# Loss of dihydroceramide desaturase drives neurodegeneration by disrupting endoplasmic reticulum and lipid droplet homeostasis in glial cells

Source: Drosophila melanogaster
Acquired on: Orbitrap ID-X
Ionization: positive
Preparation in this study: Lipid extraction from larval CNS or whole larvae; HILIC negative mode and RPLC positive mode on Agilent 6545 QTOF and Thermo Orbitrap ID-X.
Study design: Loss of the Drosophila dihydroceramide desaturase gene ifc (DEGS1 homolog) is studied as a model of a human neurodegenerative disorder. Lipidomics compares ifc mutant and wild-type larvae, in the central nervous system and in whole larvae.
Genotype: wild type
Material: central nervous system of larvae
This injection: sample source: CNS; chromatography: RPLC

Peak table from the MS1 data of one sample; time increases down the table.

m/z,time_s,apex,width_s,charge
618.421,581,1.1e5,6,1
1218.808,582,5.7e4,5,1
618.923,583,6.9e4,6,-
769.547,584,5.2e4,6,2
814.773,584,5.1e4,92,-
614.387,587,4.0e4,5,1
656.434,588,6.5e4,5,1
440.863,588,1.5e5,95,-
434.846,588,9.8e4,91,-
747.534,588,6.1e4,6,2
242.917,590,1.3e5,91,-
638.809,590,6.3e4,92,-
632.792,590,6.1e4,81,-
748.540,590,4.9e4,11,-
277.927,590,4.4e4,16,-
304.888,590,4.2e4,77,-
616.827,591,1.3e5,100,-
596.408,591,1.0e5,6,2
1174.782,591,6.3e4,6,1
462.845,591,6.2e4,78,-
654.774,591,4.1e4,66,-
725.521,593,7.9e4,6,2
282.906,593,4.6e4,17,-
530.348,597,7.1e4,3,1
460.269,597,6.3e4,4,-
703.508,597,9.6e4,6,2
534.436,597,5.4e4,3,1
788.678,598,2.6e5,5,-
769.671,598,8.0e4,4,-
601.225,598,6.9e4,5,1
787.682,598,6.1e4,4,-
772.674,598,4.6e4,5,-
198.953,599,6.1e4,51,-
397.271,600,1.1e5,6,1
511.360,600,7.4e4,5,1
574.395,600,6.5e4,5,2
274.274,600,6.1e4,16,1
407.294,600,4.2e4,6,-
763.566,601,1.6e5,6,1
787.658,601,1.6e5,8,-
